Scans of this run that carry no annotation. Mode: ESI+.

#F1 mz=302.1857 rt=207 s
302.184 54
259.202 18
258.195 100
200.146 4
188.118 6
176.142 10
176.119 9
164.142 7
133.086 4

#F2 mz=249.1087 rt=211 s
249.108 100
236.054 5
233.156 6
233.113 5
232.203 4
212.097 4
207.067 6
201.128 4
191.107 4
179.106 10
169.122 5
137.051 4
135.044 7
121.101 5

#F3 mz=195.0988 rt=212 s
195.096 100
173.048 9
170.958 14
163.063 15
163.037 27
161.094 9
155.056 7
139.076 10
135.041 17
134.044 11
125.037 11
115.040 8
113.961 7
109.102 9

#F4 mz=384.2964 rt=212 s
382.197 18
369.132 45
367.264 83
337.102 70
305.081 27
277.081 21
249.087 15
248.084 15
247.084 26
206.075 16
203.069 16
175.131 40
117.089 100
99.042 15

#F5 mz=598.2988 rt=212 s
598.300 51
596.343 10
595.341 12
185.077 9
184.073 100
167.067 7

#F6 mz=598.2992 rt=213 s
598.299 70
595.341 12
185.075 7
184.072 100
125.001 4

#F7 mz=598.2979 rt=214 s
598.296 58
596.339 5
595.354 11
595.231 5
185.075 7
184.072 100
125.000 6

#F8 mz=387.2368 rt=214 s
387.234 100
385.148 6
369.133 11
351.246 6
351.213 7
339.129 6
337.101 8
283.168 6
282.087 10
247.077 6
209.095 6
204.103 5
161.099 10
156.108 6

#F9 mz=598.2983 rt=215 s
598.301 68
596.358 21
596.242 12
595.345 33
595.287 7
595.240 12
482.250 5
320.158 5
187.109 4
185.077 4
184.073 100
143.107 5
124.995 5
123.077 5

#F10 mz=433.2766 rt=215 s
433.276 100
431.241 6
431.204 5
431.157 3
417.275 4
271.184 4
255.122 4
247.084 4
227.128 3
209.111 4
189.110 3
175.109 3
127.076 4
119.082 3

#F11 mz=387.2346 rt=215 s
387.236 100
385.287 5
385.210 7
385.138 5
369.137 4
337.103 6
333.209 4
285.099 4
251.116 4
243.031 4
183.104 4
181.122 4
163.074 4
135.083 4

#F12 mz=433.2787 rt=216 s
433.278 100
431.264 2
431.225 3
431.199 4
431.131 2
417.291 3
377.188 2
328.200 2
288.156 2
287.151 4
285.103 2
197.124 2
193.084 2
190.995 2

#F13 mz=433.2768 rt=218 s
433.274 100
431.266 5
431.237 6
431.174 3
419.201 3
377.230 4
287.145 2
277.036 3
209.085 2
207.093 3
203.035 2
173.071 3
133.096 3
87.054 2

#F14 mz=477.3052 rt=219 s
477.304 100
475.261 7
475.220 6
319.149 6
285.113 10
212.970 5
187.103 5
181.082 6
175.101 8
141.090 4
124.080 9
123.037 6
121.100 6
99.042 5

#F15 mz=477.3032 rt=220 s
477.301 100
475.290 5
475.264 4
475.208 6
423.234 4
419.263 3
407.234 3
309.173 4
241.157 3
233.109 3
231.116 3
167.072 3
139.079 3
111.080 4

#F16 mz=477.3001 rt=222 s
477.301 100
475.254 25
475.218 9
459.306 9
443.219 6
400.208 8
323.130 6
305.168 7
251.162 24
249.147 8
195.102 6
188.075 5
175.107 9
125.057 5

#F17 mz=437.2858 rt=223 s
437.287 100
435.270 44
435.232 65
419.279 12
419.247 5
417.258 11
417.169 4
377.246 6
319.142 4
305.141 4
279.153 4
256.164 5
171.114 5
153.090 5

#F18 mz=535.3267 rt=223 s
535.329 100
533.306 71
533.280 63
532.324 15
517.302 16
419.241 16
188.103 18
177.110 40
165.055 15
137.057 20
133.088 45
121.099 15
107.083 14
89.061 25

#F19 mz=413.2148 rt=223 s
413.216 100
411.229 11
411.204 10
395.236 8
393.247 7
393.222 7
361.238 5
294.135 5
227.127 5
211.137 7
189.120 5
187.132 7
169.089 5
125.094 11

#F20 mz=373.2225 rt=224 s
373.219 100
371.178 21
368.125 16
353.239 14
353.211 12
291.149 15
267.099 15
255.119 12
187.103 14
163.116 14
157.084 26
127.072 14
125.093 21
89.058 13

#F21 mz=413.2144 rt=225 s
413.216 100
411.260 10
411.206 15
377.232 11
211.090 8
209.155 9
197.079 11
183.142 8
175.112 8
173.055 10
163.072 8
153.094 9
151.084 8
125.097 8

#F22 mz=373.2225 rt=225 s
373.218 100
371.127 16
338.216 16
337.751 13
337.207 17
223.101 20
209.113 15
199.042 19
191.108 15
189.112 18
161.093 14
157.096 14
155.101 24
91.055 15

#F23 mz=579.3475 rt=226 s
579.354 100
577.334 62
576.343 14
559.326 10
417.243 13
351.155 12
279.127 10
184.074 26
167.074 16
165.088 12
155.104 16
146.091 12
121.065 11
89.057 21

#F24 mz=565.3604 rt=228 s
565.359 100
563.354 33
563.284 18
562.341 7
387.143 6
358.144 6
355.109 10
324.089 6
323.087 6
299.127 6
265.143 5
209.148 6
153.052 5
133.032 5

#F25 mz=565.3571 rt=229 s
565.360 100
563.352 38
563.259 15
562.334 13
410.213 11
391.204 13
371.142 9
355.116 22
184.070 11
179.070 11
167.069 14
153.064 12
133.027 13
123.043 9

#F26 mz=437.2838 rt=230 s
437.285 100
435.273 92
435.242 64
419.268 6
418.235 6
417.906 6
380.213 5
377.229 8
331.115 6
308.146 5
295.116 4
205.045 5
165.094 7
145.103 6

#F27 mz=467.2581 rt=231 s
467.262 100
465.254 78
464.280 13
453.244 12
449.259 10
415.169 13
351.168 12
309.159 13
293.136 27
265.137 19
251.129 40
245.070 13
123.079 13
123.043 10

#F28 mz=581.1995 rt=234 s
579.347 100
578.335 37
505.268 8
463.261 11
385.115 12
381.227 9
365.196 12
355.121 40
323.091 27
295.096 10
265.078 13
189.088 9
181.050 9
135.048 9

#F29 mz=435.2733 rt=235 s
435.270 100
433.218 18
418.236 4
417.256 6
402.224 4
401.210 4
386.210 4
377.192 4
335.173 9
319.153 9
227.127 9
173.098 4
130.076 3
109.096 4

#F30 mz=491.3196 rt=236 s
491.319 100
489.251 7
489.210 6
488.254 2
475.253 2
473.291 2
335.176 2
281.136 2
245.139 3
211.131 2
175.034 2
151.110 2
99.042 2
81.071 2

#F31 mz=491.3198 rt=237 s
491.318 100
489.269 5
473.227 3
443.719 2
335.184 2
307.148 2
247.125 2
227.129 3
203.106 2
153.092 3
149.095 3
143.102 2
107.085 3
98.065 2

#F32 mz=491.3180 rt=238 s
491.317 100
489.254 11
474.251 3
455.246 2
449.220 3
409.277 4
373.167 3
337.100 2
296.142 2
209.155 3
207.136 2
205.121 3
181.087 3
99.041 3

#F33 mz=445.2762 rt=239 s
445.276 100
443.290 4
443.212 7
442.328 5
425.250 4
387.212 4
346.247 5
303.084 4
300.151 5
270.167 4
191.150 6
167.104 6
163.110 5
123.084 6

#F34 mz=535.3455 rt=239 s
535.344 100
533.303 15
533.275 17
533.211 3
515.326 3
417.223 3
381.204 2
295.155 3
221.123 3
177.052 2
163.097 3
161.059 3
149.093 2
103.053 2

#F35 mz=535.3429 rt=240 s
535.344 100
533.301 22
532.283 4
515.309 4
459.200 3
419.233 4
405.258 3
387.194 3
377.239 3
309.162 4
251.103 3
249.146 3
171.110 3
122.064 3

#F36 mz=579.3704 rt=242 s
579.366 100
577.339 40
577.276 10
561.336 5
523.327 4
519.284 7
465.287 5
464.275 7
379.207 5
374.136 4
351.218 4
335.168 6
169.095 5
166.019 5

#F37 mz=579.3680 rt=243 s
579.365 100
577.336 40
577.228 3
576.361 8
576.318 8
541.365 3
437.244 3
420.271 4
331.140 3
315.154 3
254.152 3
219.067 3
151.113 4
141.088 3

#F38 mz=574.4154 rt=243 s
574.409 96
571.361 55
571.300 77
561.322 78
559.314 88
539.333 76
536.281 54
463.251 55
375.216 82
231.126 62
211.132 77
189.127 62
143.104 100
117.089 85

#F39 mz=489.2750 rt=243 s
489.272 100
487.247 40
454.281 39
451.273 29
333.165 27
317.142 28
283.155 31
269.139 33
245.141 54
227.127 31
183.100 35
157.082 27
133.099 27
125.095 56

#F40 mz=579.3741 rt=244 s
577.399 15
577.333 100
577.255 15
576.311 17
562.198 12
560.316 11
522.298 16
505.317 15
494.687 11
465.285 12
379.205 17
323.190 13
260.135 11
205.083 16

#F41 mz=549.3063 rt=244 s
549.308 100
547.339 43
547.276 26
547.212 11
546.339 13
529.293 10
393.231 11
349.169 12
251.122 14
249.153 11
233.113 11
139.111 11
123.042 14
99.042 15

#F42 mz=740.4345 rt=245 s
740.431 45
738.414 8
737.410 7
723.419 18
481.249 7
393.218 8
386.258 7
363.209 7
332.102 7
328.388 7
321.020 8
255.091 7
184.072 100
104.106 6

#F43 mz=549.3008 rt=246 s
547.358 67
547.281 100
546.350 24
531.367 26
515.301 28
487.279 24
443.276 23
349.195 23
261.141 31
251.124 42
186.131 26
184.074 24
151.069 27
143.109 35

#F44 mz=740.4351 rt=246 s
740.434 61
738.790 11
738.439 12
737.394 19
736.436 13
722.417 11
471.189 18
456.713 10
455.227 17
452.137 10
374.652 10
191.077 10
184.072 100
125.001 14

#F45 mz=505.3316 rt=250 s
505.335 100
503.295 12
503.211 4
487.308 3
305.141 4
227.125 3
223.096 4
215.177 4
181.086 3
174.101 4
134.111 3
125.093 4
121.069 3
107.085 3

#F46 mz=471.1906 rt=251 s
471.187 100
469.240 15
468.269 12
455.231 14
319.109 17
301.094 13
263.081 33
249.095 13
245.069 22
227.056 30
213.109 14
209.118 14
167.108 13
165.091 19

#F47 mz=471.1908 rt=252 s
471.187 100
469.240 16
453.255 10
451.279 14
415.164 11
301.092 27
263.083 18
254.132 10
245.068 25
227.126 12
227.054 24
209.046 10
201.130 10
151.038 14

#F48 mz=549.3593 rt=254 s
549.362 100
547.345 11
547.285 8
547.201 3
546.342 3
533.333 3
511.332 4
451.279 3
449.254 3
359.241 3
333.184 3
279.149 3
207.103 3
149.095 3

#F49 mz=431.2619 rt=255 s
431.259 100
429.268 10
429.217 4
412.231 3
395.272 7
340.176 5
277.137 4
228.138 4
227.117 3
203.008 4
193.082 3
189.108 5
166.083 5
99.042 5

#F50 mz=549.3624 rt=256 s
549.361 100
547.283 10
531.322 1
511.328 1
491.277 1
457.199 1
440.208 1
319.115 2
275.212 1
269.101 1
183.101 1
167.082 1
127.075 1
99.039 1

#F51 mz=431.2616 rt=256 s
431.262 100
429.242 5
429.179 4
397.225 4
377.268 5
371.262 3
317.172 4
273.152 4
268.113 3
267.157 5
216.121 3
213.105 4
172.104 4
107.087 5

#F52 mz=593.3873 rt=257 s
593.386 100
591.352 8
591.316 13
590.395 6
590.358 5
505.339 3
437.258 3
353.223 3
307.195 3
265.136 5
245.142 4
237.020 3
189.087 3
143.107 4

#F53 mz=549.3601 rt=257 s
549.363 100
547.346 7
547.281 6
546.335 2
475.265 2
435.244 2
359.139 3
349.197 2
291.159 2
164.079 3
145.097 2
125.095 3
111.077 5
99.043 3

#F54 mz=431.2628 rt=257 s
431.260 100
429.268 4
429.238 5
395.268 7
249.143 3
245.146 3
231.169 3
209.122 3
201.075 3
197.121 4
195.094 3
191.100 4
163.116 4
125.093 5

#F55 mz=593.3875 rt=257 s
593.388 100
591.317 18
590.393 6
590.341 3
555.314 2
479.267 4
437.249 3
377.232 3
308.178 2
301.104 2
265.132 2
203.102 2
183.101 2
163.072 2

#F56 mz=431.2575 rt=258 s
431.259 100
429.239 8
415.184 4
413.238 4
375.215 6
371.239 4
299.178 4
227.125 5
189.053 4
165.133 4
145.057 5
141.092 6
125.059 6
113.071 6

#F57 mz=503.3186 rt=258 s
503.319 100
501.273 23
500.320 7
500.278 6
483.356 6
367.162 6
289.156 6
245.115 7
221.136 6
219.133 7
199.151 6
133.091 6
125.093 12
125.059 6

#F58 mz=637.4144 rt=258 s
637.413 100
635.367 34
635.297 7
634.366 5
634.330 5
603.345 7
599.341 4
370.271 7
351.214 7
308.220 5
251.120 4
151.039 4
123.042 4
121.026 4

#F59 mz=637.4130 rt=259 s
637.413 100
635.378 20
635.294 4
634.334 5
621.300 3
565.297 3
365.190 4
331.209 3
328.111 3
295.138 3
245.077 3
236.163 3
179.107 3
129.052 3

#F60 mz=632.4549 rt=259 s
632.461 100
630.348 33
629.295 68
615.419 43
613.359 33
611.258 34
535.685 47
363.211 36
291.224 35
289.055 27
266.089 27
227.128 38
161.095 38
143.103 41

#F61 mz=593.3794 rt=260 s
593.384 100
591.312 35
590.329 22
590.303 17
577.290 12
573.304 10
557.314 14
537.325 10
475.238 10
419.194 9
351.218 10
293.173 12
209.109 12
139.074 16

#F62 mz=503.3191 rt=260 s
503.318 100
501.309 8
501.245 11
495.190 3
487.306 4
485.331 3
485.290 3
485.226 3
483.363 3
469.337 3
467.319 3
189.123 3
175.139 4
161.105 3

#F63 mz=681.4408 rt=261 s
681.439 100
679.397 14
679.342 15
678.397 9
678.335 5
661.543 5
634.356 6
631.627 7
585.228 5
463.181 6
352.197 8
297.241 6
209.080 7
155.054 5

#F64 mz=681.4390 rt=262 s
681.441 100
679.406 19
679.330 5
678.435 4
678.379 9
475.765 5
403.219 4
375.213 5
351.213 4
263.111 4
177.056 5
175.164 4
143.110 6
143.058 4

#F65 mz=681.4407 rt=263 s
681.438 100
679.409 15
679.364 9
679.317 7
678.398 15
537.338 6
407.250 9
405.207 7
403.154 6
393.254 6
271.136 7
234.068 6
184.073 11
184.044 8

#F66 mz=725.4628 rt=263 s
725.467 100
723.447 14
723.362 32
722.347 7
689.415 7
512.324 7
441.238 8
411.143 8
370.186 7
271.128 6
244.095 9
184.071 8
176.135 11
86.094 7

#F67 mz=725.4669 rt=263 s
725.464 100
723.453 10
723.343 6
722.382 8
511.232 7
483.295 5
421.227 4
412.177 6
366.698 6
320.097 4
225.109 4
184.073 5
133.108 5
132.063 4

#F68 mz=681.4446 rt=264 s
681.435 100
679.416 20
679.371 21
678.391 15
607.271 10
505.281 10
455.266 11
307.119 12
277.090 9
251.851 10
251.094 10
215.058 12
213.164 12
209.164 11

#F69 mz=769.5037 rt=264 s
769.495 100
767.481 17
767.416 27
766.391 14
620.194 13
459.290 11
455.198 17
421.225 16
401.234 12
387.169 12
375.209 12
209.042 11
184.063 13
167.107 12

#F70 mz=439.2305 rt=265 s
439.231 100
437.283 13
437.247 22
436.276 22
423.121 9
401.288 8
294.120 9
267.116 10
195.097 8
183.100 8
163.115 14
141.088 9
123.040 8
109.062 8

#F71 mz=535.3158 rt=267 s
535.321 100
533.308 59
533.222 8
419.234 17
333.163 8
249.144 7
231.105 9
173.129 11
173.096 8
157.083 10
151.116 8
149.093 8
135.079 7
125.096 30

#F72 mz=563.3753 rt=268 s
563.372 100
561.334 30
561.261 4
560.330 10
560.293 5
505.307 6
467.149 4
267.156 4
265.150 4
238.120 4
227.123 4
133.100 4
125.092 5
123.046 5

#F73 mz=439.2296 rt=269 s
439.226 100
437.281 24
437.252 26
436.274 18
425.118 8
381.190 7
343.199 8
312.126 13
295.120 9
294.118 22
246.145 10
233.135 8
219.139 9
148.049 8

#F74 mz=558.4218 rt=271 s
558.424 59
556.292 18
555.297 17
542.403 43
541.394 100
349.262 25
291.213 18
265.154 15
233.174 23
213.112 21
187.109 14
175.135 39
131.067 14
117.090 41

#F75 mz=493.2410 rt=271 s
493.244 100
491.301 22
491.243 22
490.249 12
449.201 9
433.261 9
390.199 8
335.196 10
305.143 11
283.145 9
249.115 14
234.097 7
127.110 7
111.078 8

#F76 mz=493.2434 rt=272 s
493.245 100
491.295 35
491.262 33
475.280 7
471.183 8
333.177 8
249.111 24
216.077 7
207.064 7
145.085 7
143.105 8
139.072 13
123.039 8
99.043 7

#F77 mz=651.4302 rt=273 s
651.432 100
649.320 16
649.258 6
648.353 6
368.182 4
363.112 5
335.217 10
325.168 4
303.173 4
243.092 5
227.124 5
214.091 4
149.098 6
125.097 4

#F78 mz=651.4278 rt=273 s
651.429 100
649.364 9
648.420 6
533.312 3
435.237 3
349.200 4
331.155 3
297.109 3
229.151 4
228.126 4
213.115 4
159.075 3
137.095 4
134.065 3

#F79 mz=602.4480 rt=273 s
602.441 71
600.260 43
599.345 100
567.313 44
547.359 49
435.243 60
245.135 56
233.173 48
211.111 50
197.125 42
175.130 59
171.096 44
164.105 49
117.087 48

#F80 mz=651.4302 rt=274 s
651.428 100
649.393 6
649.356 6
648.350 2
513.249 2
509.274 2
502.167 2
421.202 2
369.184 2
244.112 3
231.213 2
223.074 2
147.080 2
112.085 2

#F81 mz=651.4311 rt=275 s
651.430 100
649.451 2
649.358 13
648.473 3
648.412 2
631.350 2
615.332 2
375.901 2
365.197 2
347.162 2
309.217 2
257.059 2
201.128 2
133.100 3

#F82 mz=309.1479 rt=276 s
309.146 100
307.203 12
277.127 21
250.146 15
235.076 12
207.080 15
205.113 15
159.114 14
149.023 14
137.055 16
133.099 17
131.047 13
119.045 17
107.050 19

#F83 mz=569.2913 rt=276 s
569.296 100
567.386 14
567.310 31
567.261 9
566.378 21
566.334 11
566.299 12
551.318 14
423.193 9
381.180 9
359.171 8
237.143 9
177.123 8
177.051 16

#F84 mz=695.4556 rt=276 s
695.455 100
693.426 7
693.366 6
692.398 5
692.346 4
518.318 3
461.204 4
451.182 3
421.180 3
383.219 3
188.147 3
184.074 6
157.106 3
111.081 3

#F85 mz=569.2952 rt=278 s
569.294 100
567.304 31
566.374 24
535.378 8
535.323 11
419.214 7
413.217 8
237.148 9
227.169 7
197.106 7
181.124 7
167.107 7
125.089 9
123.075 11

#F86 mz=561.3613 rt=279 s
561.357 100
559.326 11
547.365 3
542.310 3
377.229 4
363.204 4
347.126 3
319.193 3
277.181 4
263.163 3
233.113 3
227.131 4
123.081 4
99.042 4

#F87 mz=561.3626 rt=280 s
561.356 100
559.330 9
559.287 8
558.362 4
541.349 3
527.279 3
505.335 4
441.247 2
399.208 5
259.166 3
227.126 3
177.087 2
125.093 3
99.040 3

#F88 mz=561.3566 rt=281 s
561.357 100
559.331 17
558.327 4
543.329 4
523.359 4
505.319 6
447.272 4
405.225 4
365.220 4
269.186 4
246.145 4
227.135 4
143.097 3
127.078 5

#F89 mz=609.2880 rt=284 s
609.290 100
607.328 25
606.406 9
606.317 7
573.372 7
423.197 8
333.200 10
267.158 9
227.125 10
209.075 6
199.019 7
183.102 9
133.100 7
115.073 7

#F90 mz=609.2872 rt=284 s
609.289 100
607.359 23
607.330 25
606.328 14
535.329 9
449.202 7
435.196 7
421.235 7
325.164 7
283.157 7
265.145 7
210.079 8
209.077 10
125.090 9

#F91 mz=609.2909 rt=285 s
609.287 100
607.381 13
607.345 12
607.306 12
607.269 8
606.414 6
606.358 10
589.338 4
571.321 4
446.255 6
435.196 5
245.067 4
227.131 5
155.101 5
